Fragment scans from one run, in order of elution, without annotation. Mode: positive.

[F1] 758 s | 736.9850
> 33 % at m/z 736.994.
≤ 8 % at m/z 723.536 / 719.593 / 699.179 / 693.965 / 692.226 / 679.474 / 664.427 / 657.349 / 651.908 / 647.507 / 612.323 / 606.949 / 597.497 / 582.368 / 561.101 / 478.399 / 472.135 / 398.949 / 363.748 / 355.238 / 307.217 / 287.089 / 233.159 / 227.092 / 174.028 / 164.004 / 132.104.

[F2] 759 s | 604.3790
> 33 % at m/z 564.967 / 548.168 / 511.843 / 402.343 / 357.133 / 325.897 / 325.320 / 292.187 / 171.125.
8–33 % at m/z 597.400 / 587.414 / 586.859 / 522.960 / 431.340 / 407.285 / 401.181 / 394.960 / 384.925 / 317.142 / 306.177 / 263.119 / 237.099 / 227.212 / 220.176 / 216.048 / 162.957 / 89.057.

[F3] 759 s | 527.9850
> 33 % at m/z 527.977 / 500.311 / 500.296 / 485.233 / 441.710 / 339.312 / 261.124 / 140.073.
8–33 % at m/z 516.070 / 499.449 / 487.366 / 466.306 / 457.383 / 395.200 / 364.387 / 359.287 / 343.224 / 328.206 / 310.140 / 283.171 / 278.194 / 250.005 / 193.041 / 191.127 / 182.204 / 161.134 / 80.952 / 71.078.

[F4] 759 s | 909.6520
> 33 % at m/z 909.653.
8–33 % at m/z 765.320.
≤ 8 % at m/z 863.543 / 825.406 / 824.994 / 689.459 / 675.968 / 661.428 / 642.727 / 639.240 / 618.912 / 544.407 / 367.103 / 324.690 / 299.048 / 261.069 / 199.057 / 157.129.

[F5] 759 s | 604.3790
> 33 % at m/z 586.440 / 581.366 / 563.411 / 563.293 / 561.361 / 558.285 / 554.372 / 499.021 / 495.322 / 492.165 / 468.288 / 439.281 / 402.272 / 380.148 / 348.244 / 347.175 / 327.825 / 326.176 / 316.017 / 311.274 / 293.193 / 273.177 / 255.146 / 208.135 / 177.051 / 162.084 / 123.120.

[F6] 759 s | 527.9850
> 33 % at m/z 500.289 / 487.311 / 486.362 / 482.278 / 412.290 / 389.269 / 343.176 / 334.178 / 333.278 / 285.066 / 273.992 / 255.063 / 89.059.
8–33 % at m/z 497.257 / 488.311 / 488.262 / 429.139 / 400.795 / 389.224 / 369.072 / 350.317 / 334.283 / 285.110 / 278.973 / 275.170 / 217.043 / 178.058 / 155.103.

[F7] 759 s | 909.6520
> 33 % at m/z 909.648.
≤ 8 % at m/z 904.525 / 892.405 / 887.538 / 859.590 / 842.418 / 826.870 / 817.476 / 726.375 / 647.890 / 627.995 / 594.109 / 584.703 / 581.433 / 532.236 / 517.350 / 459.137 / 397.926 / 391.250 / 281.115 / 234.178.

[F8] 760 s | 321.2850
> 33 % at m/z 149.135 / 121.100 / 109.109 / 109.100 / 107.090 / 97.103 / 95.085 / 93.068 / 83.086 / 81.071 / 69.072.
8–33 % at m/z 303.302 / 281.063 / 137.132 / 135.122 / 135.115 / 125.100 / 123.117 / 111.116 / 111.086 / 107.082 / 96.089 / 93.073 / 91.052 / 84.092 / 79.058 / 79.051 / 69.067.

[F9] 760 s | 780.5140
> 33 % at m/z 780.522.
≤ 8 % at m/z 763.553 / 750.478 / 745.774 / 714.826 / 696.988 / 636.105 / 624.437 / 597.496 / 595.744 / 594.791 / 575.513 / 566.380 / 539.344 / 512.051 / 506.730 / 493.378 / 486.911 / 444.242 / 346.994 / 287.194 / 217.077 / 214.948 / 190.113.

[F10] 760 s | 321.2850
> 33 % at m/z 135.117 / 109.102 / 107.086 / 97.101 / 95.086 / 93.070 / 83.086 / 81.070 / 69.071.
8–33 % at m/z 163.148 / 149.142 / 149.132 / 137.131 / 123.116 / 121.107 / 121.100 / 111.121 / 111.115 / 110.103 / 95.092 / 79.054 / 67.054.
≤ 8 % at m/z 303.309 / 281.052 / 153.134 / 97.063 / 91.051 / 77.038.

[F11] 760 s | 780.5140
> 33 % at m/z 780.522.
≤ 8 % at m/z 773.713 / 750.252 / 695.463 / 651.206 / 642.428 / 599.424 / 592.134 / 581.510 / 579.388 / 578.346 / 572.938 / 524.561 / 498.066 / 478.400 / 445.971 / 441.914 / 411.066 / 410.920 / 405.459 / 387.853 / 356.988 / 245.169 / 219.150 / 204.159 / 164.045 / 117.094 / 115.074.

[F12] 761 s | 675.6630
> 33 % at m/z 338.342.
8–33 % at m/z 339.347 / 321.317.
≤ 8 % at m/z 322.318 / 303.305.

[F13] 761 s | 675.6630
> 33 % at m/z 338.343.
8–33 % at m/z 339.348 / 321.317 / 303.306.
≤ 8 % at m/z 322.322.

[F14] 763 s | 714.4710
> 33 % at m/z 714.482.
≤ 8 % at m/z 647.534 / 434.020 / 407.309.

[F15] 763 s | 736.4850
> 33 % at m/z 736.495.
≤ 8 % at m/z 714.774 / 676.891 / 669.029 / 663.459 / 651.746 / 646.511 / 568.378 / 512.308 / 485.136 / 477.200 / 301.081 / 236.029.

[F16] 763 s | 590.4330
> 33 % at m/z 590.437.
8–33 % at m/z 573.319 / 541.965 / 527.451 / 509.796 / 484.312 / 483.288 / 475.350 / 467.337 / 416.282 / 389.144 / 345.814 / 323.262 / 319.009 / 261.067 / 256.262 / 255.215 / 224.171 / 171.105 / 117.098 / 116.107 / 101.059 / 87.050.

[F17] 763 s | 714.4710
> 33 % at m/z 714.482.
≤ 8 % at m/z 701.112 / 657.152 / 614.071 / 384.873 / 87.091.

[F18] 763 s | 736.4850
> 33 % at m/z 736.495.
≤ 8 % at m/z 697.009 / 609.288 / 533.327 / 453.045 / 426.265 / 389.167 / 250.179 / 200.149.

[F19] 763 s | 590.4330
> 33 % at m/z 590.431 / 582.876.
8–33 % at m/z 574.567 / 573.146 / 572.138 / 568.689 / 560.228 / 509.356 / 449.259 / 447.305 / 436.031 / 407.787 / 323.346 / 184.985 / 179.124 / 158.924 / 117.089.
≤ 8 % at m/z 534.869 / 521.393 / 391.334 / 390.233 / 373.386 / 368.212 / 330.230 / 289.146 / 279.089 / 197.928 / 178.165.

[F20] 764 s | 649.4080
> 33 % at m/z 626.447 / 623.120 / 593.342 / 575.370 / 574.289 / 571.168 / 560.344 / 541.153 / 484.177 / 460.205 / 389.224 / 347.248 / 333.120 / 291.219 / 289.198 / 283.168 / 254.064 / 233.179 / 229.148 / 175.145 / 159.139.
8–33 % at m/z 622.393 / 568.454 / 561.737 / 467.957 / 410.753 / 273.085 / 108.087.

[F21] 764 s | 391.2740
> 33 % at m/z 149.025.
8–33 % at m/z 275.173 / 163.058 / 150.037 / 149.045.
≤ 8 % at m/z 391.270 / 375.210 / 355.355 / 351.284 / 335.122 / 323.035 / 276.166 / 255.057 / 247.135 / 246.231 / 233.141 / 205.201 / 200.159 / 194.893 / 191.098 / 175.107 / 163.071 / 150.027 / 137.146 / 131.053 / 125.025 / 123.114 / 103.054.

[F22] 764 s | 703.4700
> 33 % at m/z 563.512 / 563.496 / 234.186 / 103.040.
8–33 % at m/z 687.281 / 669.937 / 664.452 / 663.345 / 662.457 / 658.472 / 591.388 / 563.479 / 532.314 / 505.324 / 503.338 / 487.333 / 477.382 / 424.089 / 390.188 / 311.124 / 306.956 / 247.158 / 212.941 / 189.118 / 117.089 / 108.053 / 98.069 / 85.061.

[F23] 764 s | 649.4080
> 33 % at m/z 619.353 / 605.919 / 505.327 / 495.839 / 421.336 / 177.001 / 175.131 / 117.088 / 115.077 / 59.047.
8–33 % at m/z 610.233 / 608.401 / 608.312 / 608.267 / 604.502 / 603.397 / 587.485 / 586.450 / 557.279 / 446.368 / 433.125 / 374.386 / 360.188 / 360.051 / 288.111 / 225.079.

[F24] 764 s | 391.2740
> 33 % at m/z 149.022.
8–33 % at m/z 374.298 / 219.123 / 195.089 / 163.060 / 151.060 / 150.024 / 149.047 / 149.032.
≤ 8 % at m/z 349.369 / 337.706 / 319.103 / 315.314 / 301.169 / 289.141 / 237.052 / 236.154 / 212.109 / 205.115 / 202.057 / 193.090 / 165.080 / 148.036 / 133.091 / 95.090 / 83.086 / 81.072 / 71.082.

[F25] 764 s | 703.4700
> 33 % at m/z 703.478 / 563.512.
8–33 % at m/z 641.404 / 603.999 / 391.218 / 288.882 / 256.065 / 144.090.
≤ 8 % at m/z 694.359 / 686.222 / 685.464 / 679.458 / 679.013 / 654.529 / 609.685 / 575.975 / 426.271 / 420.269 / 411.314 / 365.221 / 251.242 / 244.162 / 186.121 / 157.117 / 151.119 / 147.063 / 123.935 / 60.055.

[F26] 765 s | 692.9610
> 33 % at m/z 692.964.
≤ 8 % at m/z 677.481 / 675.965 / 675.387 / 664.452 / 647.504 / 647.439 / 647.344 / 633.475 / 613.525 / 577.365 / 564.506 / 552.517 / 552.500 / 524.883 / 522.096 / 453.364 / 444.841 / 415.229 / 413.271 / 405.346 / 378.105 / 349.280 / 301.086 / 288.690 / 256.272 / 177.113 / 175.131.

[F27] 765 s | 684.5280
> 33 % at m/z 378.457 / 361.195 / 356.085 / 299.277 / 271.273 / 233.229 / 103.074 / 99.125.
8–33 % at m/z 660.416 / 633.434 / 613.264 / 515.230 / 481.146 / 445.333 / 375.299 / 342.033 / 312.135 / 235.159 / 223.158 / 190.118 / 165.133 / 163.132 / 163.104 / 161.118 / 133.091 / 113.132 / 103.081 / 59.046.

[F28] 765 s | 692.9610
> 33 % at m/z 692.970.
≤ 8 % at m/z 684.856 / 669.760 / 652.489 / 649.399 / 638.151 / 637.387 / 632.475 / 629.215 / 603.458 / 595.461 / 533.126 / 497.375 / 460.121 / 393.263 / 391.154 / 381.157 / 367.277 / 357.205 / 353.027 / 339.244 / 277.205 / 271.936 / 264.167 / 257.158 / 175.124 / 146.105 / 99.077.

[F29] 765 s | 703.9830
> 33 % at m/z 651.438 / 591.427 / 564.509 / 563.516 / 215.180 / 215.143 / 131.073.
8–33 % at m/z 683.426 / 664.473 / 655.829 / 647.431 / 639.647 / 617.456 / 581.929 / 564.485 / 559.263 / 549.487 / 501.505 / 489.347 / 414.957 / 273.205 / 256.097 / 233.180 / 186.124 / 173.100 / 173.093 / 161.117.

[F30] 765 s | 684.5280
> 33 % at m/z 602.935 / 420.237 / 368.116 / 271.264 / 241.037 / 239.008 / 211.104 / 170.208 / 131.068 / 101.065.
8–33 % at m/z 586.518 / 580.204 / 548.406 / 524.476 / 409.124 / 374.335 / 348.216 / 325.237 / 311.290 / 299.290 / 293.179 / 208.886 / 175.140 / 139.110 / 119.076 / 117.091 / 113.136 / 103.077.

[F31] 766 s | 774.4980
> 33 % at m/z 774.500.
≤ 8 % at m/z 768.820 / 757.582 / 738.025 / 729.895 / 692.918 / 690.331 / 647.044 / 554.819 / 533.257 / 525.292 / 466.852 / 443.151 / 429.094 / 412.251 / 406.282 / 373.040 / 252.864 / 252.156 / 233.181 / 200.136 / 158.990 / 140.080 / 115.079 / 89.062.

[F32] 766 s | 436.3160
> 33 % at m/z 149.024.
8–33 % at m/z 395.303 / 150.027 / 149.032.
≤ 8 % at m/z 419.185 / 397.291 / 395.324 / 395.070 / 391.140 / 367.244 / 363.243 / 349.258 / 349.134 / 300.958 / 295.159 / 284.173 / 233.047 / 224.117 / 209.085 / 195.121 / 166.120 / 165.163 / 154.029 / 151.100 / 149.072 / 148.978 / 123.119 / 102.071.

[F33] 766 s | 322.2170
> 33 % at m/z 322.219 / 306.225 / 305.311 / 305.211 / 304.315 / 283.265 / 275.171 / 264.191 / 238.046 / 225.179 / 220.021 / 211.127 / 207.103 / 205.125 / 203.062 / 199.123 / 195.102 / 194.210 / 183.096 / 183.033 / 164.156 / 157.110 / 109.106 / 97.072 / 96.090 / 91.054.
8–33 % at m/z 265.024 / 122.105.

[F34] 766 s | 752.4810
> 33 % at m/z 752.490.
≤ 8 % at m/z 740.524 / 712.981 / 709.483 / 709.460 / 692.341 / 689.948 / 677.357 / 672.451 / 663.448 / 650.742 / 617.009 / 615.731 / 612.916 / 599.365 / 580.730 / 578.458 / 524.401 / 501.304 / 459.451 / 444.206 / 433.362 / 423.208 / 385.001 / 348.244 / 320.087 / 233.180 / 160.079.

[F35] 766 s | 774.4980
> 33 % at m/z 774.499.
≤ 8 % at m/z 763.197 / 759.136 / 754.163 / 753.488 / 752.076 / 646.707 / 603.104 / 601.289 / 541.401 / 513.513 / 347.244 / 326.970 / 233.170 / 195.001 / 133.093.

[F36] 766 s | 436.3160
> 33 % at m/z 149.026.
8–33 % at m/z 395.307 / 150.033.
≤ 8 % at m/z 396.290 / 396.136 / 391.302 / 285.161 / 177.119 / 172.044 / 167.035 / 158.115 / 133.096.

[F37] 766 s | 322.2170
> 33 % at m/z 322.222 / 304.308 / 185.149 / 97.104 / 81.074.
8–33 % at m/z 286.165 / 282.210 / 281.061 / 281.049 / 277.099 / 265.020 / 264.138 / 250.170 / 237.158 / 179.067 / 167.071 / 149.056 / 149.025 / 131.008 / 112.121 / 105.031 / 95.085 / 94.074 / 91.053 / 84.084 / 83.087 / 82.074 / 72.938.

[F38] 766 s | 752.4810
> 33 % at m/z 752.486.
≤ 8 % at m/z 733.631 / 711.942 / 704.039 / 678.548 / 670.911 / 621.136 / 602.568 / 600.397 / 598.344 / 541.358 / 530.258 / 508.310 / 495.242 / 493.385 / 482.936 / 479.270 / 470.299 / 327.704 / 309.176 / 305.199 / 295.147 / 279.060 / 233.180 / 231.157 / 222.142 / 174.128 / 174.121.

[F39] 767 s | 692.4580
> 33 % at m/z 664.961 / 301.080.
8–33 % at m/z 678.598 / 663.345 / 635.189 / 551.510 / 474.231 / 302.070.

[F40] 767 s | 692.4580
> 33 % at m/z 692.466.
≤ 8 % at m/z 627.882 / 619.432 / 595.457 / 551.510 / 425.272 / 414.271 / 302.077 / 196.176.

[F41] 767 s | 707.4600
> 33 % at m/z 707.450.
8–33 % at m/z 551.340 / 423.233.
≤ 8 % at m/z 685.914 / 673.082 / 670.458 / 661.411 / 616.000 / 607.388 / 575.420 / 558.302 / 536.335 / 521.243 / 486.125 / 423.191 / 353.170 / 347.985 / 347.167 / 335.186 / 280.208 / 229.135 / 175.137 / 167.086 / 166.087 / 165.068 / 133.088 / 131.103 / 122.063.

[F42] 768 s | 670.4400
> 33 % at m/z 667.661 / 665.258 / 588.176 / 582.379 / 553.955 / 544.204 / 457.219 / 413.306 / 374.310 / 371.353 / 233.173 / 170.113 / 163.077 / 138.956.

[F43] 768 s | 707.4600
> 33 % at m/z 707.470.
≤ 8 % at m/z 696.694 / 695.416 / 678.456 / 666.965 / 666.361 / 665.456 / 663.481 / 658.481 / 653.431 / 631.443 / 628.129 / 593.102 / 519.380 / 505.359 / 495.408 / 494.354 / 445.111 / 374.459 / 358.274 / 321.231 / 244.144 / 210.124 / 199.136 / 134.088 / 133.083 / 87.081 / 84.908.

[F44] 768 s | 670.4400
> 33 % at m/z 630.422 / 530.866 / 305.143.
8–33 % at m/z 658.798 / 496.162 / 487.314 / 449.938 / 411.977 / 402.085.

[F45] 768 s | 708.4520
> 33 % at m/z 550.873 / 440.224 / 87.050.

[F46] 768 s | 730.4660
> 33 % at m/z 730.475.
≤ 8 % at m/z 703.472 / 697.440 / 691.039 / 689.449 / 689.077 / 684.499 / 669.466 / 630.572 / 626.105 / 589.526 / 581.480 / 563.470 / 547.329 / 486.333 / 425.098 / 390.329 / 388.926 / 386.163 / 347.999 / 340.103 / 323.126 / 221.135 / 207.175 / 195.005 / 115.956 / 115.114 / 114.978.

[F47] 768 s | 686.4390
> 33 % at m/z 686.449.
≤ 8 % at m/z 653.492 / 652.881 / 569.555 / 553.194 / 460.295 / 117.098 / 117.090 / 104.080.

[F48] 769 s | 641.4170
> 33 % at m/z 636.643 / 634.798 / 624.391 / 607.392 / 606.481 / 601.337 / 597.099 / 596.153 / 595.421 / 592.197 / 581.358 / 577.534 / 552.263 / 545.462 / 516.353 / 454.459 / 451.290 / 409.191 / 371.018 / 318.944 / 315.281 / 253.189 / 207.111 / 201.148 / 190.121 / 132.115 / 124.081 / 111.123.

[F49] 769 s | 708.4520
> 33 % at m/z 689.789 / 689.463 / 471.788 / 254.949.

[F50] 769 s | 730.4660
> 33 % at m/z 667.404 / 664.456 / 589.529 / 325.310 / 196.013 / 124.024.
8–33 % at m/z 696.429 / 689.310 / 668.443 / 653.367 / 637.068 / 627.432 / 544.234 / 543.378 / 487.305 / 448.947 / 439.231 / 426.311 / 419.175 / 363.102 / 349.262 / 341.262 / 326.276 / 318.151 / 89.063 / 73.033.

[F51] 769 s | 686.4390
> 33 % at m/z 669.408 / 654.862 / 414.227 / 291.221.

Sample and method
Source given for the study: cover crops
Preparation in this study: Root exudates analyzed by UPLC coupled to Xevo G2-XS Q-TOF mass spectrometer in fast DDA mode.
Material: root exudate
Data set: CoverCrop RootExudates LCMS/MS DDA
MassIVE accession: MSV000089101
